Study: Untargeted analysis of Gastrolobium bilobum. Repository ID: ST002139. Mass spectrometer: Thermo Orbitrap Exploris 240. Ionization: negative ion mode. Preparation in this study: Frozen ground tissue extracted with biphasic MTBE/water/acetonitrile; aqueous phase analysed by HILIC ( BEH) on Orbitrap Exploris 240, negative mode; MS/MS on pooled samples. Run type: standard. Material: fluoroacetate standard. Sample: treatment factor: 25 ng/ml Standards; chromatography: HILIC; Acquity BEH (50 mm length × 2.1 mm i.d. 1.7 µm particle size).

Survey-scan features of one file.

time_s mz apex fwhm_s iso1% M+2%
12 361.1640 5.9e4 1 - -
12 452.2771 3.7e4 1 - -
12 229.1808 3.3e4 2 - -
12 157.9010 1.8e5 1 - -
12 57.9757 1.3e5 1 - -
12 169.8340 1.2e5 2 - -
12 241.1446 1.1e5 2 - -
12 299.1978 8.9e4 1 - -
12 155.8742 7.5e4 1 - -
12 157.8721 6.5e4 1 - -
12 462.3081 6.2e4 1 - -
12 316.1879 5.6e4 1 - -
12 407.1688 5.1e4 1 - -
12 183.0664 5.1e4 1 - -
12 245.0669 4.6e4 1 - -
12 277.1447 3.6e4 2 - -
12 436.2838 2.5e5 1 24 33
12 532.3600 1.5e5 1 - -
12 421.2922 1.0e5 2 - -
12 641.5105 9.6e4 1 - -
12 167.8367 9.5e4 2 - -
12 311.2953 9.0e4 1 - -
12 479.2977 8.5e4 2 - -
12 325.1293 8.2e4 1 - -
12 119.9470 6.9e4 1 - -
12 658.5020 5.1e4 1 - -
12 203.9368 4.0e4 6 - -
12 514.2997 3.5e4 1 - -
12 51.4784 3.4e4 1 - -
12 325.1655 2.6e4 1 - -
12 227.1289 2.3e5 1 - -
12 453.2584 1.6e5 1 - -
12 515.3704 1.2e5 1 - -
12 424.2431 1.0e5 1 - -
12 318.9798 1.0e5 6 - -
12 395.2449 9.3e4 1 - -
12 292.1636 9.2e4 1 - -
12 327.0542 8.0e4 1 - -
12 297.0979 6.4e4 1 - -
12 171.8315 5.8e4 2 - -
12 456.1430 5.2e4 1 - -
12 240.1605 5.2e4 2 - -
12 188.9498 4.5e4 2 - -
12 217.1193 4.0e4 4 - -
12 475.0714 1.9e5 1 26 30
12 302.1973 1.6e5 1 - -
12 477.2817 1.0e5 1 - -
12 418.2810 7.0e4 1 - -
12 458.2394 6.1e4 1 - -
12 328.2127 5.2e4 1 - -
12 335.1826 4.6e4 1 - -
12 257.1031 4.1e4 1 - -
12 157.9314 3.3e4 1 - -
13 303.1561 1.9e5 1 - -
13 473.0737 1.3e5 1 - -
13 439.1529 7.3e4 1 - -
13 316.1769 5.9e4 1 - -
13 51.0314 2.2e5 0 - -
13 435.2711 1.1e5 1 - -
13 333.1669 6.7e4 1 - -
13 330.0920 5.9e4 1 - -
13 98.0248 5.1e4 1 - -
13 163.9857 3.7e4 2 - -
13 279.0946 2.0e5 1 - -
13 207.0776 9.3e4 1 - -
13 393.1969 9.2e4 1 - -
13 243.0875 8.0e4 1 - -
13 544.2575 7.6e4 1 - -
13 201.1497 6.4e4 2 - -
13 51.1430 6.1e4 1 - -
13 267.1603 5.6e4 1 - -
13 573.2726 4.5e4 1 - -
13 321.1670 3.9e4 1 - -
13 577.2147 3.1e4 1 - -
13 527.2672 1.7e5 1 36 -
13 213.1131 1.2e5 1 - -
13 420.2355 1.1e5 1 - -
13 215.1653 1.1e5 2 - -
13 213.0151 3.6e4 1 - -
13 621.3468 1.0e5 1 41 -
13 332.0221 6.0e4 1 - -
13 510.1134 5.4e4 1 - -
13 145.0619 5.1e4 1 - -
13 250.1449 5.1e4 1 - -
13 251.1291 4.9e4 1 - -
13 194.9887 4.5e4 2 - -
13 242.9966 4.2e4 1 - -
13 529.1006 4.1e4 1 - -
13 299.0229 3.3e4 1 - -
13 527.1036 2.8e4 1 - -
13 271.2280 2.8e4 1 - -
13 199.0976 1.1e5 1 - -
13 306.1350 9.1e4 0 - -
13 465.3183 9.0e4 1 - -
13 425.2481 4.4e4 1 - -
13 300.1817 4.3e4 1 - -
13 313.0386 4.0e4 1 - -
13 488.2438 3.6e4 1 - -
13 391.2006 3.5e4 1 - -
13 512.1117 3.2e4 1 - -
13 83.9310 2.5e4 3 - -
13 151.0401 2.4e4 1 - -
13 253.1447 2.0e5 1 - -
13 449.3232 1.5e5 1 - -
13 187.1340 7.7e4 1 - -
13 209.1548 7.0e4 1 - -
13 481.3132 5.0e4 1 - -
13 236.0929 4.0e4 1 - -
13 464.3234 3.7e4 1 - -
13 372.1658 2.7e4 1 - -
14 409.2530 2.0e5 1 23 -
14 455.2586 1.4e5 1 38 -
14 297.1345 1.3e5 1 - -
14 252.0735 1.2e5 1 - -
14 241.1082 1.1e5 1 - -
14 173.1184 8.2e4 1 - -
14 185.0819 7.1e4 2 - -
14 201.9062 6.0e4 2 - -
14 257.1761 5.4e4 1 - -
14 197.0820 5.1e4 2 - -
14 445.2297 4.6e4 1 - -
14 223.0977 4.0e4 2 - -
14 287.1503 3.7e4 1 - -
14 374.1496 2.5e4 1 - -
14 452.2772 2.3e4 1 - -
14 115.0149 1.7e5 1 - -
14 270.2074 9.0e4 1 - -
14 212.9109 7.5e4 2 - -
14 228.9812 7.5e4 1 - -
14 198.0886 7.2e4 1 - -
14 119.9470 6.2e4 2 - -
14 308.1214 6.0e4 1 - -
14 245.1255 4.9e4 1 - -
14 154.0146 3.9e4 2 - -
14 257.8566 3.2e4 2 - -
14 229.9011 1.5e5 2 - -
14 282.1711 1.2e5 1 - -
14 279.1601 1.0e5 1 - -
14 312.8363 7.3e4 1 - -
14 285.0072 5.4e4 1 - -
14 565.2837 5.3e4 1 - -
14 216.8539 5.0e4 3 - -
14 144.9158 3.4e4 1 - -
14 273.8910 2.8e4 2 - -
14 135.8948 2.0e5 3 - -
14 256.1918 1.7e5 1 - -
14 255.1235 1.5e5 1 - -
14 171.0663 1.1e5 1 - -
14 243.1602 9.6e4 1 - -
14 270.9916 5.5e4 1 - -
14 159.1027 4.9e4 2 - -
14 307.1561 3.5e4 2 - -
14 417.1959 3.0e4 1 - -
14 446.2340 2.6e4 1 - -
14 155.8656 1.3e5 1 - -
14 200.9497 1.3e5 1 - -
14 366.1995 8.4e4 1 - -
14 393.1717 7.3e4 1 - -
14 185.9112 5.7e4 1 - -
14 474.2348 5.2e4 1 - -
14 223.9000 5.1e4 2 - -
14 303.2034 4.1e4 1 - -
14 457.2445 3.5e4 1 - -
14 134.0347 3.3e4 2 - -
14 329.0702 3.3e4 1 - -
14 102.9568 3.1e4 2 - -
14 396.2095 2.9e4 1 - -
14 163.8974 2.8e4 2 - -
14 159.8868 2.6e4 1 - -
14 379.2199 2.4e4 1 - -
14 271.0008 1.3e5 1 - -
14 272.9988 1.2e5 1 - -
14 167.8367 1.0e5 1 - -
14 396.1462 9.1e4 1 - -
14 213.8798 8.9e4 2 - -
14 410.1618 8.1e4 1 31 -
14 137.8918 7.1e4 3 - -
14 200.8589 6.5e4 2 - -
14 268.1917 4.9e4 1 - -
14 398.2913 3.5e4 1 - -
14 177.9030 2.9e4 1 - -
14 348.9073 2.3e4 2 - -
14 322.1873 2.0e5 1 - -
14 305.1718 1.7e5 1 - -
14 276.1816 1.7e5 1 - -
14 342.1015 1.5e5 1 28 -
14 214.9653 1.2e5 1 - -
14 312.1585 1.2e5 1 - -
14 278.1529 1.1e5 1 - -
14 310.1637 1.0e5 1 - -
14 379.1560 9.3e4 1 - -
14 132.9002 7.8e4 3 - -
14 341.2017 6.3e4 1 - -
14 285.1345 6.3e4 1 - -
14 145.0870 4.4e4 2 - -
14 355.0126 3.7e4 1 - -
14 154.8687 2.9e4 1 - -
14 169.0506 2.5e4 1 - -
15 215.1288 1.6e5 1 - -
15 409.2229 8.6e4 1 - -
15 613.3063 7.2e4 1 49 -
15 197.9632 6.7e4 2 - -
15 382.1303 5.1e4 1 - -
15 271.0825 4.3e4 1 - -
15 290.0881 4.2e4 1 - -
15 195.0663 4.0e4 1 - -
15 100.9294 3.5e4 1 - -
15 316.9092 7.2e4 2 - -
15 395.2045 7.1e4 1 - -
15 207.1389 6.6e4 1 - -
15 157.0506 6.3e4 1 - -
15 267.1237 4.4e4 1 - -
15 410.0672 3.0e4 1 - -
15 256.9756 2.5e4 1 - -
15 296.1635 2.4e5 1 - -
15 291.1561 2.2e5 1 - -
15 328.0858 1.5e5 1 - -
15 264.1372 1.3e5 1 - -
15 251.0960 1.1e5 1 - -
15 353.1607 1.1e5 1 - -
15 341.2695 1.1e5 1 - -
15 296.1481 1.1e5 1 - -
15 381.1919 7.5e4 1 - -
15 301.2134 6.4e4 0 - -
15 471.2584 5.5e4 1 - -
15 517.2637 4.0e4 1 - -
15 306.1922 3.6e4 1 - -
15 79.0176 3.3e4 3 - -
15 82.9719 3.0e4 3 - -
15 287.1501 2.9e4 1 - -
15 180.9731 2.9e4 2 - -
15 329.1618 2.7e4 1 - -
15 299.0773 2.4e4 1 - -
15 275.1501 2.1e5 1 - -
15 179.0350 2.0e5 1 - -
15 367.1759 1.1e5 1 - -
15 240.1605 1.0e5 1 - -
15 273.1344 5.9e4 1 - -
15 381.2100 5.8e4 1 - -
15 319.2312 4.2e4 1 - -
15 183.0371 3.5e4 2 - -
15 534.2537 3.4e4 1 - -
15 239.0925 3.2e4 3 - -
15 183.9919 2.7e4 2 - -
15 236.8304 2.6e4 7 - -
15 339.1448 1.9e5 1 - -
15 343.1398 1.7e5 1 - -
15 291.1999 1.4e5 1 - -
15 305.2157 1.1e5 1 - -
15 209.0818 1.0e5 1 - -
15 327.1449 9.5e4 1 - -
15 271.1549 8.4e4 1 - -
15 519.0522 7.9e4 1 - -
15 131.0714 7.3e4 1 - -
15 213.0769 5.9e4 3 - -
15 175.0613 5.8e4 1 - -
15 201.0768 4.6e4 1 - -
15 259.1187 3.8e4 2 - -
15 298.2023 3.3e4 1 - -
15 185.0455 2.7e4 1 - -
15 165.0192 2.1e5 1 - -
15 277.1843 2.1e5 1 - -
15 257.1394 1.5e5 1 - -
15 234.1096 1.4e5 1 - -
15 188.1044 1.3e5 1 - -
15 241.1445 1.2e5 1 - -
15 213.1131 1.1e5 1 - -
15 231.1602 8.9e4 1 - -
15 199.0975 8.2e4 1 - -
15 114.0309 8.1e4 1 - -
15 455.2649 8.1e4 1 - -
15 227.1289 7.7e4 1 - -
15 299.1135 5.9e4 1 - -
15 313.1291 5.4e4 1 - -
15 409.1900 4.4e4 1 - -
15 285.1707 4.4e4 1 - -
15 341.1605 4.4e4 1 - -
15 257.1030 4.1e4 1 - -
15 245.1031 3.9e4 1 - -
15 245.1394 3.2e4 1 - -
15 194.0821 3.0e4 1 - -
15 101.0244 2.5e4 2 - -
15 145.0506 2.5e4 3 - -
15 259.0823 2.4e4 1 - -
15 243.1238 1.9e5 1 - -
15 227.0926 1.9e5 2 12 -
15 427.2336 1.8e5 1 - -
15 129.0193 1.8e5 1 - -
15 297.0979 1.8e5 1 - -
15 200.1292 1.2e5 1 - -
15 229.1081 1.2e5 1 - -
15 237.0767 1.1e5 1 - -
15 334.1306 1.0e5 1 - -
15 335.1823 8.6e4 1 - -
15 399.2025 8.1e4 1 - -
15 215.0925 7.4e4 1 - -
15 308.1212 7.3e4 1 - -
15 229.0717 6.9e4 1 - -
15 469.2800 6.4e4 1 - -
15 217.1444 4.0e4 1 - -
15 217.1080 3.9e4 1 - -
15 185.9473 3.5e4 3 - -
15 241.0713 3.4e4 1 - -
15 285.0210 3.4e4 1 - -
15 203.1287 3.1e4 1 - -
16 323.1159 1.9e5 1 - -
16 301.1343 1.9e5 0 - -
16 385.1870 1.6e5 1 - -
16 293.1024 1.2e5 1 - -
16 373.1873 1.1e5 1 - -
16 199.0069 1.0e5 1 - -
16 186.1135 1.0e5 1 - -
16 442.0617 8.1e4 1 - -
16 233.9362 7.7e4 2 - -
16 281.1102 6.9e4 1 - -
16 483.2963 5.6e4 1 - -
16 199.0612 5.6e4 1 - -
16 273.0982 2.4e4 1 - -
16 261.0779 2.4e5 1 - -
16 338.1569 2.2e5 1 - -
16 321.1667 1.9e5 1 - -
16 447.1884 9.2e4 1 - -
16 371.1396 7.8e4 1 - -
16 309.1012 7.7e4 1 - -
16 79.9562 5.6e4 1 - -
16 224.8270 3.8e4 1 - -
16 134.0472 3.2e4 10 - -
16 197.8080 2.4e5 1 - -
16 257.8191 2.3e5 1 - -
16 255.8222 2.2e5 1 - -
16 195.8109 2.1e5 1 - -
16 256.0860 1.5e5 1 - -
16 199.8049 1.2e5 1 - -
16 259.8162 7.9e4 1 - -
16 287.0848 6.7e4 1 - -
16 251.0491 5.3e4 1 - -
16 233.9029 5.3e4 1 - -
16 203.0739 4.7e4 2 - -
16 258.1709 4.5e4 1 - -
16 410.1701 4.0e4 1 - -
16 216.8767 1.8e5 1 - -
16 435.1879 1.6e5 1 - -
16 249.9218 1.5e5 2 - -
16 255.9321 1.2e5 1 - -
16 362.8753 1.2e5 2 - -
16 204.9318 9.6e4 1 - -
16 191.8551 6.5e4 1 - -
16 216.0879 2.6e4 5 - -
16 142.9818 2.4e4 2 - -
16 337.1981 2.3e5 1 - -
16 265.9120 1.7e5 1 - -
16 194.8556 1.6e5 2 - -
16 196.8531 1.4e5 2 - -
16 221.8746 1.1e5 1 - -
16 162.8391 8.3e4 1 - -
16 455.1385 7.8e4 2 - -
16 223.8724 7.4e4 1 - -
16 198.8507 7.2e4 2 - -
16 246.9275 7.0e4 1 - -
16 224.9088 5.7e4 1 - -
16 140.9861 4.2e4 2 - -
16 332.1034 4.1e4 1 - -
16 356.1716 3.7e4 1 - -
16 249.9423 3.0e4 1 - -
16 143.9521 2.4e4 3 - -
16 263.1363 1.9e5 1 - -
16 280.1263 1.5e5 1 - -
16 190.9285 1.2e5 2 - -
16 304.0860 1.2e5 1 - -
16 316.9213 6.8e4 1 - -
16 160.8422 6.8e4 1 - -
16 88.0040 6.5e4 2 - -
16 247.8923 4.4e4 1 - -
16 197.8898 4.3e4 1 - -
16 195.8552 3.4e4 1 - -
16 63.9926 3.4e4 3 - -
16 255.8829 3.3e4 1 - -
16 225.9782 2.8e4 1 - -
16 231.9431 2.1e5 1 - -
16 183.0371 1.9e5 1 - -
16 175.9812 6.5e4 1 - -
16 207.9187 5.3e4 2 - -
16 313.9310 3.3e4 1 - -
17 235.9536 1.2e5 1 - -
17 204.9248 7.7e4 1 - -
17 171.9469 6.7e4 2 - -
17 390.8703 6.2e4 2 - -
17 317.8304 4.8e4 1 - -
17 68.0142 4.4e4 5 - -
17 148.9703 4.2e4 1 - -
17 170.8332 2.7e4 1 - -
17 362.0447 2.6e4 1 - -
17 161.0568 2.5e4 1 - -
17 216.8805 4.9e4 1 - -
17 346.1143 4.1e4 2 - -
17 289.9020 3.6e4 3 - -
17 206.9217 2.8e4 1 - -
17 134.0347 2.4e4 1 - -
17 171.0121 8.8e4 1 - -
17 323.1827 4.0e4 1 - -
